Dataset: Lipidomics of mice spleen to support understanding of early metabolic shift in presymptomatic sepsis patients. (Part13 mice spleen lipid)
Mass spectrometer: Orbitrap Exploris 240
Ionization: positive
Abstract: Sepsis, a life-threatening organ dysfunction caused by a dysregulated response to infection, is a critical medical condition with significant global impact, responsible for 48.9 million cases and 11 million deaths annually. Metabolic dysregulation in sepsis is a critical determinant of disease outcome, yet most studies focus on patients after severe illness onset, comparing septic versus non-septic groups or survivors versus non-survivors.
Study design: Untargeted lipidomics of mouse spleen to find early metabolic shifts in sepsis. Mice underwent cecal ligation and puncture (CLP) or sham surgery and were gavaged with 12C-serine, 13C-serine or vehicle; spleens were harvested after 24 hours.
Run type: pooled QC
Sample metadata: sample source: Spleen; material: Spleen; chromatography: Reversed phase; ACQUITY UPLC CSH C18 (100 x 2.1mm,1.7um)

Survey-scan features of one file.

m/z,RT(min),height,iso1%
683.501,13.73,1.9e6,45
629.196,13.73,8.4e5,-
950.325,13.74,4.5e6,88
1324.173,13.74,3.2e6,109
1338.187,13.74,2.5e6,116
892.679,13.74,2.2e6,68
1116.349,13.74,2.1e6,-
965.342,13.74,1.8e6,-
964.338,13.74,1.8e6,-
978.354,13.74,1.5e6,90
923.412,13.74,1.2e6,-
1318.073,13.74,1.2e6,92
1367.225,13.74,8.0e5,-
630.193,13.74,7.1e5,-
686.439,13.74,5.3e5,-
610.625,13.74,5.3e5,-
356.071,13.74,5.2e5,-
1310.258,13.74,5.1e5,-
1207.295,13.76,2.1e6,-
1027.281,13.76,1.4e6,79
1026.282,13.76,1.3e6,-
628.195,13.76,1.2e6,-
704.212,13.76,7.4e5,-
834.221,13.76,6.1e5,-
765.578,13.76,5.6e5,-
945.199,13.77,4.4e6,74
1446.159,13.77,4.2e6,138
931.220,13.77,4.0e6,68
930.223,13.77,3.8e6,-
1208.284,13.77,3.7e6,-
908.279,13.77,3.7e6,90
1210.276,13.77,2.4e6,83
693.565,13.77,1.5e6,50
866.663,13.77,1.4e6,47
1264.345,13.77,7.7e5,-
1167.277,13.77,7.4e5,-
739.552,13.77,7.0e5,-
1213.270,13.77,6.2e5,-
1267.344,13.77,6.1e5,-
1119.343,13.77,5.4e5,-
1475.188,13.77,5.4e5,122
889.233,13.78,6.8e6,87
1132.273,13.78,6.6e6,103
638.572,13.78,4.8e6,47
929.221,13.78,3.9e6,-
817.193,13.78,1.9e6,-
1023.218,13.78,1.8e6,99
818.193,13.78,1.8e6,83
688.611,13.78,1.8e6,43
951.283,13.78,1.4e6,-
848.271,13.78,8.5e5,86
1161.344,13.78,6.3e5,-
1046.214,13.78,5.4e5,-
835.221,13.78,5.4e5,-
300.145,13.78,5.3e5,-
643.527,13.79,2.1e6,51
1244.176,13.79,1.8e6,-
1463.209,13.79,9.3e5,68
659.502,13.79,8.1e5,-
1042.228,13.80,1.2e6,91
1358.307,13.80,7.2e5,-
1460.211,13.80,6.6e5,133
1357.308,13.80,4.7e5,-
1223.331,13.81,2.0e6,99
1197.139,13.82,9.3e5,116
1192.237,13.82,7.1e5,-
1161.183,13.82,4.8e5,-
594.582,13.83,3.2e6,39
1371.164,13.83,2.6e6,119
1427.224,13.83,1.9e6,100
620.598,13.83,1.9e6,37
868.680,13.83,1.8e6,53
1207.320,13.83,1.8e6,-
1346.239,13.83,1.6e6,74
1426.225,13.83,1.2e6,-
576.571,13.83,1.1e6,59
616.564,13.83,1.1e6,-
774.601,13.83,9.9e5,-
1359.302,13.83,6.8e5,-
667.671,13.83,6.0e5,-
602.587,13.83,5.0e5,-
1104.193,13.83,4.7e5,-
1218.256,13.84,4.1e6,110
1142.220,13.84,3.3e6,92
1108.398,13.84,2.7e6,95
1202.225,13.84,2.1e6,104
708.512,13.84,2.1e6,42
1370.162,13.84,1.7e6,-
950.198,13.84,1.5e6,82
696.240,13.84,1.4e6,62
1071.220,13.84,1.0e6,-
1114.190,13.84,9.4e5,89
1100.302,13.84,8.2e5,100
1254.199,13.84,7.9e5,-
1083.185,13.84,7.7e5,105
1120.329,13.84,7.4e5,55
1097.219,13.84,6.7e5,-
1122.225,13.84,5.2e5,-
815.700,13.85,6.4e6,53
1278.223,13.85,5.9e6,-
1159.363,13.85,3.6e6,86
1102.316,13.85,3.2e6,101
1158.362,13.85,2.8e6,-
1041.248,13.85,2.6e6,-
1257.107,13.85,2.5e6,121
1262.193,13.85,2.3e6,121
1039.251,13.85,2.1e6,89
1118.333,13.85,1.9e6,-
1245.129,13.85,1.4e6,-
792.671,13.85,1.4e6,-
1344.241,13.85,1.4e6,-
848.637,13.85,1.2e6,-
842.664,13.85,1.2e6,65
1308.255,13.85,1.1e6,-
1248.288,13.85,7.0e5,93
1102.196,13.85,6.7e5,-
1324.323,13.87,2.2e6,76
1052.209,13.87,1.9e6,92
1322.328,13.87,1.8e6,-
789.684,13.87,1.7e6,50
360.362,13.87,1.3e6,-
681.484,13.87,1.2e6,-
1044.221,13.87,1.2e6,-
1289.272,13.87,1.2e6,65
1356.250,13.87,1.1e6,-
1043.231,13.87,1.0e6,-
1163.360,13.87,7.7e5,-
669.543,13.87,5.9e5,-
784.666,13.88,7.2e6,51
1267.270,13.88,6.2e6,120
1286.271,13.88,4.5e6,66
806.648,13.88,4.2e6,51
1054.221,13.88,3.7e6,87
664.587,13.88,1.4e6,55
1072.228,13.88,9.4e5,-
850.636,13.88,4.9e5,-
1068.240,13.89,2.6e6,79
1114.359,13.89,2.3e6,-
664.457,13.89,1.7e6,-
722.528,13.89,1.4e6,-
685.436,13.89,8.5e5,-
1312.297,13.89,5.1e5,-
668.595,13.90,6.9e6,46
698.255,13.90,6.2e6,59
1340.334,13.90,1.6e6,-
1355.259,13.90,1.1e6,-
1327.310,13.90,1.0e6,-
1283.303,13.90,1.0e6,-
1193.238,13.90,9.7e5,-
1394.183,13.90,6.4e5,-
628.603,13.91,5.0e6,39
719.703,13.91,4.4e6,52
1285.273,13.91,4.1e6,-
1342.337,13.91,2.2e6,-
1104.316,13.92,2.7e6,-
1134.346,13.93,4.2e6,-
1087.324,13.93,2.9e6,86
305.342,13.93,2.8e6,-
1223.491,13.94,7.2e6,-
1223.199,13.94,7.1e6,128
1185.306,13.94,7.0e6,-
355.070,13.94,7.0e6,28
1172.306,13.94,5.7e6,105
1206.325,13.94,4.6e6,76
1310.196,13.94,4.1e6,107
371.101,13.94,4.0e6,-
1247.358,13.94,4.0e6,-
1176.298,13.94,3.8e6,95
1372.362,13.94,3.2e6,-
1205.325,13.94,3.1e6,-
305.591,13.94,2.5e6,-
305.841,13.94,2.5e6,-
1246.357,13.94,2.3e6,-
305.331,13.94,2.3e6,-
359.028,13.95,6.8e6,-
268.978,13.95,4.8e6,-
285.010,13.95,4.3e6,-
429.089,13.95,3.0e6,-
1366.260,13.95,2.9e6,131
225.043,13.95,2.9e6,-
305.092,13.95,2.1e6,-
308.026,13.95,2.1e6,-
1371.267,13.95,1.9e6,-
1235.358,13.95,1.7e6,-
299.062,13.96,6.7e6,-
801.685,13.96,6.3e6,76
1261.371,13.96,5.3e6,-
1265.207,13.97,2.8e6,-
1333.222,13.97,2.5e6,-
1253.222,13.97,1.8e6,-
702.214,13.97,1.6e6,-
445.120,13.97,1.5e6,-
1082.378,13.98,6.5e6,97
965.249,13.98,6.2e6,46
963.252,13.98,4.9e6,64
983.297,13.98,3.9e6,76
938.306,13.98,3.4e6,-
936.306,13.98,3.2e6,-
1081.362,13.98,3.1e6,-
1280.225,13.98,2.7e6,70
1342.338,13.98,2.3e6,-
361.026,13.98,1.7e6,-
260.338,13.98,1.4e6,-
1446.255,13.99,5.8e6,-
982.295,13.99,3.2e6,-
564.644,13.99,2.8e6,55
1310.293,13.99,1.7e6,-
1448.256,13.99,1.5e6,-
1307.292,13.99,1.5e6,-
1323.324,14.01,6.8e6,95
1282.307,14.01,1.5e6,-
1346.239,14.02,1.1e6,-
554.176,14.02,7.6e5,-
966.317,14.03,3.3e6,76
1159.364,14.03,1.4e6,-
1280.312,14.03,1.1e6,106
1248.289,14.03,9.1e5,-
1446.159,14.03,6.1e5,-
1208.296,14.04,6.9e6,-
1207.298,14.04,5.3e6,-
1102.318,14.04,4.5e6,95
1081.235,14.04,3.8e6,68
1080.242,14.04,3.4e6,-
1203.226,14.04,2.8e6,-
1371.363,14.04,2.7e6,-
1095.217,14.04,2.6e6,93
1079.234,14.04,2.5e6,-
1373.360,14.04,2.3e6,59
1198.139,14.04,2.2e6,110
1202.225,14.04,1.9e6,-
1197.140,14.04,1.7e6,-
1140.733,14.04,1.6e6,82
1178.383,14.04,1.4e6,-
802.669,14.04,1.3e6,48
776.652,14.04,1.3e6,-
1177.036,14.04,1.3e6,-
1039.249,14.04,1.3e6,-
876.267,14.04,1.2e6,-
949.200,14.04,1.1e6,-
950.200,14.04,1.1e6,-
951.196,14.04,1.1e6,-
878.265,14.04,1.1e6,-
1042.256,14.04,9.3e5,-
1344.244,14.04,7.6e5,-
389.397,14.04,7.0e5,-
1117.339,14.05,4.1e6,88
1159.185,14.05,2.0e6,111
593.598,14.05,1.7e6,30
666.687,14.05,1.4e6,50
877.268,14.05,1.1e6,-
1347.239,14.05,8.7e5,-
851.252,14.05,8.0e5,-
638.656,14.05,7.6e5,-
1190.378,14.06,9.7e5,-
1447.159,14.06,7.8e5,-
966.226,14.07,4.3e6,93
1228.296,14.07,2.0e6,-
722.527,14.07,1.6e6,48
1481.241,14.08,1.3e6,60
878.700,14.08,1.0e6,48
1026.284,14.08,9.6e5,89
1133.275,14.08,8.1e5,-
1422.272,14.08,5.3e5,-
1431.238,14.09,6.1e5,-
1029.283,14.09,4.8e5,-
1299.347,14.10,1.6e6,58
708.512,14.10,1.4e6,-
1140.212,14.10,1.3e6,-
1461.213,14.10,6.1e5,113
852.685,14.10,6.1e5,-
1143.196,14.10,5.5e5,-
1449.259,14.10,4.9e5,-
1158.289,14.11,5.7e6,116
1250.225,14.11,3.1e6,102
1137.173,14.11,2.1e6,89
1143.268,14.11,1.5e6,-
1102.217,14.11,1.3e6,33
1011.254,14.11,1.3e6,87
634.613,14.11,1.2e6,-
1099.216,14.11,1.2e6,83
1010.252,14.11,1.2e6,-
1307.290,14.11,1.0e6,-
1353.245,14.11,5.4e5,-
1190.310,14.13,6.3e6,100
1262.356,14.13,4.0e6,115
680.480,14.13,2.6e6,-
982.253,14.13,2.5e6,91
1249.343,14.13,1.1e6,-
1372.269,14.13,1.1e6,54
648.629,14.13,1.0e6,-
1227.220,14.13,7.4e5,79
1402.240,14.13,7.0e5,-
1306.289,14.13,6.3e5,-
1475.339,14.13,6.3e5,-
778.589,14.13,5.8e5,-
1025.342,14.14,2.6e6,79
1024.341,14.14,2.4e6,-
1052.372,14.14,2.0e6,95
1388.289,14.14,2.0e6,-
1370.271,14.14,2.0e6,-
1354.253,14.14,2.0e6,112
664.457,14.14,1.7e6,-
1141.212,14.14,1.7e6,-
1267.347,14.14,1.6e6,81
1155.182,14.14,1.1e6,80
1038.354,14.14,1.1e6,-
1421.272,14.14,1.1e6,-
1213.276,14.14,1.0e6,-
1101.306,14.14,9.5e5,-
1103.303,14.14,8.1e5,-
1348.154,14.14,7.4e5,95
1432.331,14.14,6.3e5,-
1473.343,14.14,5.5e5,-
1460.209,14.14,4.8e5,-
1233.374,14.15,2.5e6,89
1419.278,14.15,1.9e6,-
1152.309,14.15,6.1e5,-
1463.211,14.15,5.7e5,-
608.598,14.15,5.5e5,-
1347.154,14.15,5.2e5,-
854.698,14.15,4.7e5,-
1224.311,14.16,6.9e6,-
1220.255,14.16,6.3e6,71
1206.228,14.16,6.1e6,-
1218.256,14.16,5.4e6,-
798.682,14.16,2.9e6,52
820.663,14.16,2.1e6,46
1202.226,14.16,2.0e6,109
1183.418,14.16,1.9e6,83
1476.243,14.16,1.7e6,-
1182.415,14.16,1.4e6,-
1310.299,14.16,1.4e6,-
681.484,14.16,1.3e6,-
1161.187,14.16,1.2e6,-
1334.216,14.16,8.6e5,-
1070.135,14.16,6.5e5,83
630.193,14.16,6.0e5,-
758.222,14.16,5.0e5,-
1271.258,14.17,7.1e6,-
663.454,14.17,3.7e6,-
889.304,14.17,3.4e6,77
770.258,14.17,2.7e6,62
1190.381,14.17,1.7e6,-
1100.303,14.17,1.1e6,-
1312.297,14.17,1.0e6,-
1253.330,14.17,9.3e5,-
1255.332,14.17,8.4e5,-
1286.360,14.17,7.2e5,-
1163.186,14.17,5.2e5,-
1280.368,14.18,4.6e6,114
888.304,14.18,3.5e6,-
844.680,14.18,1.8e6,59
1273.255,14.19,2.1e6,-
759.259,14.19,1.9e6,70
1444.377,14.19,1.4e6,124
1259.327,14.20,4.1e6,102
1335.391,14.20,3.8e6,-
758.258,14.20,2.2e6,-
1265.334,14.20,1.7e6,-
628.195,14.20,1.5e6,-
359.028,14.21,4.9e6,-
299.062,14.21,4.4e6,-
355.070,14.21,4.1e6,-
1297.102,14.21,3.2e6,-
1279.338,14.21,2.8e6,-
285.010,14.21,2.7e6,-
268.978,14.21,2.2e6,-
324.097,14.21,2.2e6,56
323.847,14.21,2.0e6,-
323.597,14.21,1.9e6,-
445.121,14.21,1.9e6,-
429.089,14.21,1.9e6,-
1352.537,14.21,1.7e6,-
324.347,14.21,1.7e6,-
323.585,14.21,1.6e6,-
225.043,14.21,1.6e6,-
324.084,14.21,1.4e6,-
1320.380,14.21,1.4e6,-
778.231,14.21,8.1e5,-
203.086,14.22,6.3e6,-
1297.525,14.22,4.5e6,-
1321.380,14.22,3.6e6,-
1294.623,14.22,3.0e6,-
837.682,14.22,2.8e6,39
227.449,14.22,8.4e5,-
1310.382,14.23,1.3e6,-
684.203,14.23,7.7e5,-
1281.365,14.24,5.7e6,-
998.295,14.24,1.6e6,-
1391.189,14.24,1.4e6,46
1254.332,14.24,1.3e6,-
1356.319,14.25,3.1e6,115
1412.380,14.25,1.5e6,124
1151.307,14.25,1.3e6,-
926.270,14.25,8.8e5,-
681.494,14.25,8.0e5,-
1250.228,14.25,7.8e5,-
852.249,14.25,6.6e5,-
579.535,14.27,7.0e6,33
1161.346,14.27,5.4e6,81
